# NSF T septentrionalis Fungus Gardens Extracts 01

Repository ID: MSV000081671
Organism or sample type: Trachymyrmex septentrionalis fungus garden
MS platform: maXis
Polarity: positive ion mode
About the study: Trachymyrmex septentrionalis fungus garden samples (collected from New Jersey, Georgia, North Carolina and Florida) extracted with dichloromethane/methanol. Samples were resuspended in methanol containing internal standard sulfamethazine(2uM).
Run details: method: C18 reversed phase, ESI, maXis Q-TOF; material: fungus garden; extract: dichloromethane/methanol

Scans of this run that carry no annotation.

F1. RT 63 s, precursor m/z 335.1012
205.0972	13
206.1481	21
211.0632	14
211.0958	13
219.0719	13
227.0678	9
227.0980	26
230.0100	9
230.0598	13
231.1348	17
245.1063	70
247.1253	21
248.1278	17
255.0928	19
263.1169	100
264.1227	21
265.1356	12
271.0732	14
273.1018	27
279.1133	11
286.8558	17

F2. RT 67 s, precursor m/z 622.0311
243.9962	9
247.9291	8
249.1546	18
257.0574	9
265.1230	9
299.1373	8
301.1404	21
314.0299	15
324.9137	8
335.0939	7
344.0482	10
346.1164	20
357.0986	7
362.0863	9
383.0768	8
386.9298	9
396.9551	9
414.9614	9
451.1167	8
456.9873	8
457.2042	7
470.1518	8
477.9916	20
480.0591	10
540.0132	28
558.0198	15
561.2050	9
622.0331	100

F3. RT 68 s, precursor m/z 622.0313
191.9567	7
255.1708	7
267.1437	10
283.1332	9
292.1177	10
321.1186	8
323.0578	6
333.9980	8
355.1003	13
361.0788	8
362.1946	10
363.1342	7
368.1763	8
406.1020	8
411.0338	7
413.2021	6
421.0037	10
438.1275	6
458.8708	6
466.1159	14
471.0258	8
479.2079	8
540.0118	24
543.1060	7
558.0215	13
559.0113	8
565.2455	10
622.0306	100

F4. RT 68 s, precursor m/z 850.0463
226.1016	6
229.1522	6
249.1529	7
283.1007	26
298.1157	7
355.0063	11
359.9686	7
361.0061	9
410.0098	8
436.1365	11
461.1661	10
495.2075	8
521.1819	7
530.0659	6
538.0770	13
588.0748	8
598.0463	7
601.0538	10
644.9568	8
648.1491	9
676.0822	7
693.9790	10
700.9763	8
723.0634	7
807.9979	100
808.9990	20
848.3519	9
850.0474	8

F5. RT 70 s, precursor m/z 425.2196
180.0865	5
199.0496	14
200.1306	5
207.0551	6
212.1052	7
220.0761	5
243.0013	4
249.1253	5
249.1573	100
249.2194	4
250.1654	13
271.0871	6
301.1502	8
304.1404	4
313.0950	7
335.1051	5
341.2128	3
345.1313	5
363.0440	5
409.0880	6
414.1406	4

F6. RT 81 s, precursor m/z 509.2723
180.0859	8
208.0204	10
223.1061	8
232.0670	5
241.0599	4
249.0528	5
249.1581	100
250.1644	20
276.0792	9
282.1554	4
283.1289	6
287.0998	11
304.1571	4
311.1468	7
316.9970	6
318.1346	9
326.0649	9
330.9629	9
333.9635	5
351.1464	4
399.1271	5
432.0797	9
452.2081	4
453.0276	5
466.3004	8
490.9756	8

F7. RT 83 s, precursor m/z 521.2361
176.0248	11
188.1116	7
249.1544	11
261.1253	100
262.1237	40
263.9302	5
297.0479	9
299.0471	4
313.2234	5
317.1006	16
319.1564	3
335.0996	9
420.0458	10
473.5429	17
485.3598	7

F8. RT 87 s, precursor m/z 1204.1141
220.0592	14
283.1071	100
283.1602	18
300.1383	26
301.1108	10
654.9592	15
671.9689	14
726.9265	15
759.8781	12
775.0809	9
790.9361	10
818.1114	12
819.5736	9
821.7148	21
856.9005	12
888.4968	13
907.0276	10
922.0242	11
944.0040	63
945.0117	16
945.1088	8
984.5987	16
1012.9476	12
1019.7001	9
1026.3021	10
1058.9962	9
1134.9208	14
1164.6439	13

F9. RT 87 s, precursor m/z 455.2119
215.1387	100
216.1397	21
217.1427	11
222.9539	11
227.1764	12
241.0867	10
245.1151	8
248.1438	13
249.1409	9
261.1254	9
278.1080	8
284.0043	8
297.1090	11
303.0332	6
313.2119	9
335.0872	7
344.9821	12
347.1295	7
367.2402	13
415.8249	5
421.1978	6
429.1343	7
439.1749	10

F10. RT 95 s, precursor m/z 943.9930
219.1104	18
239.0805	15
283.1000	10
344.0916	10
375.1725	16
378.9549	18
431.1313	15
452.8654	13
474.0030	13
486.1683	17
490.0109	14
493.0590	16
495.0365	14
513.1184	16
514.9652	12
535.1317	13
539.2256	15
545.0639	17
549.0438	10
563.8516	10
572.0717	23
620.9105	11
710.8730	11
732.0447	10
832.0502	11
891.0259	14
942.2049	16
943.9918	100

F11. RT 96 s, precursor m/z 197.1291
169.1331	25
179.1199	15
180.0995	19
195.1109	10
197.1307	100

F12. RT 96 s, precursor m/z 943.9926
219.1193	15
236.0804	11
271.1338	20
426.1055	13
455.8923	10
456.0518	16
469.2138	10
471.1277	10
496.0820	11
552.1240	10
562.9690	11
573.0699	11
582.5835	19
606.9716	9
617.0903	10
626.0810	11
626.9269	11
660.9771	12
678.7159	10
692.1252	11
695.9380	11
697.1906	10
713.6534	9
714.3392	9
804.8785	10
837.5307	14
915.7504	13
943.9954	100

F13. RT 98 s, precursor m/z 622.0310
228.0233	10
251.0873	4
300.0947	7
331.1179	9
332.9892	6
337.1047	9
338.0705	5
355.1917	5
368.0628	10
378.0866	8
380.9233	7
382.1000	10
386.8617	4
395.1688	7
413.9712	13
426.0961	8
430.4478	6
457.9822	6
460.9869	6
475.0867	6
488.8991	5
502.0802	6
505.2412	6
511.0510	6
531.1722	5
540.0069	6
558.0200	6
622.0281	100

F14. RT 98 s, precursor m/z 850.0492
274.0903	5
389.0485	8
413.0818	5
417.8931	6
422.0688	8
424.8540	5
454.4424	11
478.1404	5
499.5421	6
501.5601	5
512.9474	5
517.0202	7
531.1237	5
542.7881	5
550.5507	6
581.9155	6
596.0773	6
611.1629	6
617.9521	5
629.8990	5
632.0992	6
730.0965	5
747.9617	5
767.9648	9
807.9963	100
808.9932	13
809.0620	7
810.0209	9

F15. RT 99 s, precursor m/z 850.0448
256.0529	8
279.1535	4
285.0844	4
341.9696	6
387.2120	5
445.1772	3
456.0815	6
477.0294	4
489.0295	7
493.1655	7
514.1924	6
516.9230	3
553.1198	4
565.1755	5
581.0810	6
596.9962	5
620.1283	6
657.5003	6
675.9675	12
710.1119	4
715.9604	5
778.9845	5
795.1497	6
808.0009	100
808.9907	12
810.0038	4
810.0704	4
829.7570	4

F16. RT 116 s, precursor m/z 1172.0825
188.0905	7
251.0856	20
252.0745	10
572.0356	12
748.9799	16
762.2053	10
765.8549	6
767.1747	14
786.8933	7
834.9600	7
854.0265	10
890.8705	16
893.5209	16
916.3553	10
943.9923	100
945.0042	36
945.9999	9
1010.8286	5
1071.4293	9
1085.9845	11
1115.2474	13
1137.2554	10

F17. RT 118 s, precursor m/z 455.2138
181.0968	9
182.0450	13
195.0813	10
211.1588	9
213.0863	18
215.1395	100
223.0787	12
235.0629	8
239.1397	18
266.9854	14
274.1169	8
275.0663	12
277.1537	9
284.0347	15
285.0114	7
293.9506	14
301.0682	12
308.9830	10
309.9695	6
316.0406	8
316.9160	12
317.1808	12
327.0988	12
340.9186	9
358.1657	10
380.1799	9
391.1911	10
408.1030	11

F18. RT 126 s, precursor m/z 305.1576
190.1334	9
198.0434	13
227.0326	6
227.1512	9
230.0922	7
233.1125	9
247.1023	7
261.1193	10
276.9664	7
285.0101	7
286.1821	3
289.1296	6
303.1432	7
305.1617	100

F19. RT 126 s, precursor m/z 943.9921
279.0085	11
451.9897	13
457.0489	7
481.0154	12
488.1335	7
568.6024	14
571.5554	11
587.0435	8
602.9892	11
618.8546	7
621.1827	8
637.9641	7
643.1252	14
645.1121	11
670.1264	8
675.2669	9
681.8116	7
701.5884	11
714.8688	10
744.5059	11
745.1051	11
748.0509	10
801.6301	8
810.1006	8
849.5749	9
930.3691	13
936.0773	10
943.9959	100

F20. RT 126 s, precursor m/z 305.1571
173.9403	4
187.1100	11
222.1530	9
234.9998	9
241.0622	10
243.0263	8
244.7455	8
257.0229	10
260.0791	6
275.8939	11
277.0811	6
288.2047	7
305.1581	100

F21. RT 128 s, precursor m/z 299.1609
168.1508	13
176.1078	7
178.9144	9
181.0661	13
193.1329	100
211.1420	9
220.0954	6
220.8826	15
235.1454	9
239.1230	10
257.1481	18
263.0669	9
266.1888	9
297.1614	10

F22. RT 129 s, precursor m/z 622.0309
213.8522	6
215.1951	6
233.1258	7
263.1036	6
287.9511	7
304.9478	7
308.1625	9
311.9500	10
318.9431	5
348.0720	9
361.0449	11
374.1324	6
393.9449	5
415.9643	7
416.1361	8
436.0941	8
440.1128	7
453.1161	8
455.9938	8
466.1354	6
467.0658	8
474.1733	7
500.2088	9
501.0476	10
531.0952	6
540.0069	22
620.3030	9
622.0283	100

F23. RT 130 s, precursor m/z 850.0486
210.1350	13
215.0335	6
259.1170	7
275.1234	7
309.1351	7
330.1875	7
395.8735	9
400.9556	6
411.1559	9
413.2307	8
421.0341	6
441.0412	9
441.2294	6
540.9962	7
552.1447	9
559.2264	6
561.0296	6
602.1121	6
610.0720	9
617.2571	7
630.1993	7
633.0084	6
755.2331	6
772.5981	8
808.0024	100
809.0142	14
810.0029	6
811.0436	7

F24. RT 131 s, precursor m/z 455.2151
195.0726	6
197.1307	8
209.0946	5
212.1397	5
215.1400	100
216.1383	9
217.0909	4
239.1147	12
241.0827	22
251.1475	11
261.1151	27
263.1472	7
266.1591	16
292.1243	8
293.1008	12
304.9324	9
311.1302	8
328.1697	7
330.1435	8
336.2046	7
337.1913	5
338.2577	9
338.8120	4
343.1162	6
349.9636	6
392.2097	6
394.2135	7
439.8814	8

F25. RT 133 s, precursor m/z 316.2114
176.1114	9
193.1330	100
200.9865	9
208.0587	10
211.1429	42
226.0497	11
235.1503	15
236.9074	14
249.0576	16
253.1526	14
256.2651	5
264.9459	9
269.1257	9
271.1480	12
294.0321	13
307.9515	13

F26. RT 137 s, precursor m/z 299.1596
176.1068	16
178.1221	12
193.1325	100
193.7791	5
194.1356	20
194.1638	6
195.1212	9
211.1113	10
211.1419	15
212.1467	6
213.1254	4
227.0872	9
231.0860	10
239.1494	8
254.1306	6
257.3080	4
258.1519	8
265.0894	7
271.0958	4
283.1062	6

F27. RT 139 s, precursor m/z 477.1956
181.0948	7
215.1166	6
230.0819	9
235.0678	15
235.1179	9
237.1235	39
238.1294	10
243.9975	7
250.0970	8
251.0938	6
263.0656	17
264.0720	7
273.1127	10
275.0602	11
281.0779	35
283.0144	9
285.1182	6
346.2076	6
352.2276	7
376.1412	7
378.1274	97
379.1307	33
384.1107	6
385.2605	9
394.0873	7
398.1973	7
433.0580	6
477.1922	100

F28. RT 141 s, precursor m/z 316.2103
173.1280	28
176.1109	6
177.1069	11
187.0849	9
193.1348	100
193.1638	15
194.1422	14
211.1479	35
218.9683	12
225.0279	7
235.1373	9
240.9454	10
241.1531	13
248.1125	12
253.1451	6
265.1598	23
267.0246	12
269.0439	15
297.1164	9
299.0857	9
314.1429	11

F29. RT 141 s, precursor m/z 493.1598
187.1000	11
193.1404	11
215.0277	14
217.1237	9
250.0470	14
262.1024	16
263.0805	9
263.1474	12
268.0873	12
285.0649	9
300.1601	17
301.0720	100
302.0745	18
315.0461	11
317.1053	10
318.0880	11
319.0985	10
327.0934	10
380.1849	9
410.1328	11
412.1088	23
415.1215	11
428.1147	9
429.1901	10
448.2189	9
476.1585	10
480.1564	9
493.1663	20

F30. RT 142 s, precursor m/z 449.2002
179.1087	17
195.1165	13
205.0798	10
207.1451	13
211.0754	13
213.1240	14
217.0806	15
235.0730	11
235.1158	13
245.0923	45
261.1248	14
269.0895	14
270.1404	12
279.1106	15
284.0155	13
290.1390	11
291.9237	12
297.1539	11
306.0985	17
315.0100	13
350.1338	100
351.1338	29
354.7052	11
387.1755	12
395.1593	16
398.0696	12
431.2271	13
449.2004	45

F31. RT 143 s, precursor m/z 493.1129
184.1272	9
191.0850	10
195.1078	10
200.1098	9
209.1677	9
215.0303	16
215.0616	12
215.1204	12
242.1136	9
263.1854	11
270.1440	15
282.0588	9
288.1747	12
295.1207	12
301.0710	100
303.0663	17
304.1614	9
323.2216	10
337.1190	13
346.1477	9
369.1209	11
375.1230	9
384.1780	9
393.1077	10
396.1038	12
409.1154	9
410.1659	10
459.0865	9

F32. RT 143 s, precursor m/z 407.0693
188.0773	16
192.0967	6
200.1175	13
205.1947	12
215.0280	100
216.9814	8
217.0286	27
223.0912	8
227.0702	7
230.1415	12
244.0969	14
247.1364	10
248.0621	8
255.1706	9
258.0513	14
259.1073	8
291.1078	7
294.0691	12
296.1367	7
313.0815	13
314.1373	13
325.1281	8
333.0084	7
356.1115	7
361.2040	10
371.0662	11
373.1559	8
375.2055	7

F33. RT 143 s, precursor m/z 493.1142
175.1315	12
179.0726	13
180.0737	10
185.1677	17
200.1329	13
215.0239	24
229.0976	10
242.9925	13
261.1269	14
284.1324	18
294.1955	12
301.0714	100
301.1288	15
302.0866	28
302.9579	11
303.1062	13
310.1784	16
329.0756	13
348.1668	12
350.0719	12
351.0637	11
364.2136	15
368.0953	14
402.9576	13
439.1513	16
462.1192	11
462.2316	15
473.2027	13

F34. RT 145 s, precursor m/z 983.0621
338.1737	18
375.0610	26
415.1512	14
426.2112	15
463.0760	15
478.1383	14
508.8919	12
557.0204	12
562.2049	15
583.0149	14
631.1749	16
653.7465	12
661.2408	11
709.0507	12
724.1671	13
752.8506	11
757.0887	16
758.0991	17
759.5420	13
777.5870	17
785.6569	13
834.1171	13
847.1094	13
855.0235	13
890.4532	14
922.0121	100
923.0204	35
923.4288	16

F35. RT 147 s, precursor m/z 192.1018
174.0911	11
192.1040	100

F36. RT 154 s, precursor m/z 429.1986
187.0731	17
197.1294	100
205.0795	63
206.0817	16
207.1081	17
211.1422	19
225.1236	46
227.1112	18
235.1435	21
237.0249	19
237.1187	16
248.1541	18
255.1329	21
259.0278	25
271.1868	20
275.1027	17
276.1269	23
279.1216	19
283.0878	17
298.9787	21
302.0928	20
306.1832	17
328.1180	20
330.1184	17
333.0616	18
357.2196	17
364.1477	19
411.1931	19

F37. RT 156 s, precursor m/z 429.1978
179.9941	14
194.1283	21
197.1293	71
198.1075	19
203.1263	17
205.0812	100
206.0616	17
211.1418	28
213.1233	14
218.0792	15
228.1112	16
240.0645	13
243.0809	15
253.0969	19
253.1648	26
257.1517	30
258.0703	18
263.1003	14
269.9860	35
286.1713	18
315.1121	19
320.1403	18
328.1498	19
330.0619	17
334.0947	15
366.1415	18
382.2277	13
400.0548	15

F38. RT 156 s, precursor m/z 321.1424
178.1278	5
195.1174	9
213.0901	5
230.0426	3
233.1261	100
234.1107	31
235.1134	4
236.0143	3
243.1479	3
252.2071	5
255.1120	5
263.1379	5
265.1625	2
269.1281	4
275.1362	8
276.1147	4
276.1936	4
277.1534	3
279.1364	14
284.0765	3
286.0546	5
287.1476	4
292.6941	5
294.1145	6
298.1104	2
306.1555	3
311.1285	3
321.1400	74

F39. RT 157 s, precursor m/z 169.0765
141.2150	3
169.0761	100

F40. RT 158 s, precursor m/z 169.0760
168.0708	23
169.0760	100

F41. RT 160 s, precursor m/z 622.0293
239.0839	6
271.1186	7
277.0976	8
277.1325	6
278.0729	8
285.0685	6
321.1351	12
334.1342	8
344.1574	6
347.1395	7
359.1915	6
397.1179	8
411.2469	8
423.1156	9
442.1991	7
446.0080	8
450.0936	7
467.4217	6
474.0962	7
483.5533	8
490.2323	7
503.0964	10
508.1868	7
538.1283	8
540.0027	14
585.3124	6
617.1842	7
622.0287	100

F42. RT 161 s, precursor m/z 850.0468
170.0730	11
233.1207	7
263.0620	8
264.8252	10
308.9094	8
315.1691	8
431.0081	9
460.1731	8
475.1468	12
477.4625	12
505.5488	8
509.2162	7
520.0703	9
522.2351	12
538.2051	8
544.5967	7
556.2238	7
562.2930	7
572.2609	13
596.0674	8
622.1908	8
624.3120	8
645.2589	8
654.6347	12
675.9719	15
808.0048	100
809.0146	25
831.3743	8

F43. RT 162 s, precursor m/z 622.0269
233.1069	12
247.1402	12
266.0835	12
267.1347	11
282.0842	17
288.0860	21
307.1248	11
312.9785	11
321.1360	16
343.9784	12
369.0086	15
375.1594	12
388.1258	14
391.9692	12
405.0163	19
408.0751	11
409.0344	11
413.9904	12
421.1029	18
424.8967	15
435.2046	18
505.1118	16
517.2939	15
540.0085	12
541.0118	26
585.3004	17
585.3785	15
622.0296	100

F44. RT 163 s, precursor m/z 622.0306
181.1265	6
223.0982	11
232.0916	8
250.1100	7
282.0833	7
302.1703	6
310.1549	7
320.7109	8
325.0879	8
346.8063	8
393.9907	8
397.0961	7
413.9611	6
428.1251	8
453.0997	7
455.9738	8
456.2244	6
475.0944	10
499.9218	7
506.2801	8
527.2065	7
537.9540	8
540.0000	14
578.8337	7
586.2363	6
619.2562	7
619.3442	8
622.0298	100

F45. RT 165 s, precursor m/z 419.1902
175.8898	6
183.0495	6
183.1533	6
202.1235	5
206.1173	7
210.0286	6
211.1434	100
212.1402	10
213.1561	5
251.0918	6
253.1294	7
256.1443	7
269.1143	8
297.0626	5
303.1214	5
305.1297	7
306.1044	51
320.1889	5
337.1221	6
339.1669	6
341.1445	5
348.1526	7
351.2143	6
353.0713	5
365.1250	7
369.1967	5
373.1862	6
419.1886	19

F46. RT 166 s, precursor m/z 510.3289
191.1021	12
200.1464	11
210.1155	10
213.1221	100
214.1270	12
217.0025	12
229.1162	21
230.0828	12
257.1523	10
264.0733	10
265.0859	12
285.1174	10
287.0598	18
297.1715	9
302.1096	9
307.0797	13
311.1707	10
319.0512	11
321.1298	9
347.2036	11
351.1846	13
383.0897	10
392.1173	9
420.2065	12
449.2115	10
479.2181	18
481.1829	9
498.5038	10

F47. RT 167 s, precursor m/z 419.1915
173.0090	7
183.1452	6
193.1286	7
207.0315	6
209.0538	7
209.1320	6
211.0242	6
211.1447	100
212.1449	7
216.1204	6
219.0729	7
227.1399	7
230.0812	7
231.1346	6
238.1635	8
271.1247	6
302.1647	10
305.1326	12
306.1084	91
307.1086	29
315.1932	6
324.0532	7
334.1525	6
338.1970	7
355.1211	7
373.1806	11
396.1309	8
419.1943	19

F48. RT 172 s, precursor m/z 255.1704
165.0726	4
174.1012	6
182.0679	5
182.1164	11
190.0810	5
193.0474	5
193.1287	4
195.1530	8
196.1339	100
197.1350	12
199.1433	6
208.1451	4
213.1608	33
213.1950	5
214.1611	7
226.0118	4
235.1501	3

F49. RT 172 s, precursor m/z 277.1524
173.1014	17
186.0323	16
186.1553	22
191.0560	14
193.0966	8
197.1065	14
201.0495	16
204.1440	12
205.0948	23
211.1426	6
216.1496	9
219.0975	12
227.0764	9
247.0360	14
258.1710	14
262.0960	15
266.0974	10
274.1139	14
277.1544	100

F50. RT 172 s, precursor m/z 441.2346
167.1263	12
180.0894	14
184.0915	27
185.1364	12
187.1076	18
197.1286	26
200.1460	12
221.1436	13
229.1539	100
233.1231	16
238.1457	16
249.1220	18
259.3263	13
277.1727	12
280.1663	13
283.2023	15
291.0691	16
313.0998	15
321.1909	14
325.0920	19
331.1068	13
333.2370	12
344.1898	12
359.1713	21
379.2004	14
394.1573	22
425.2585	12
439.2418	12

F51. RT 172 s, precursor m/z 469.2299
183.1235	16
183.1514	16
213.0882	23
217.0365	15
223.1428	14
228.1594	15
229.1565	100
238.0432	12
254.1916	18
255.0957	24
262.0913	19
263.1838	19
290.1427	17
293.1323	22
298.1462	13
307.1829	14
310.1794	12
321.0464	15
324.0776	20
326.0399	20
329.1546	13
336.1946	25
357.0359	15
397.0378	14
423.1828	12
439.1964	13
440.2119	13
445.2531	13
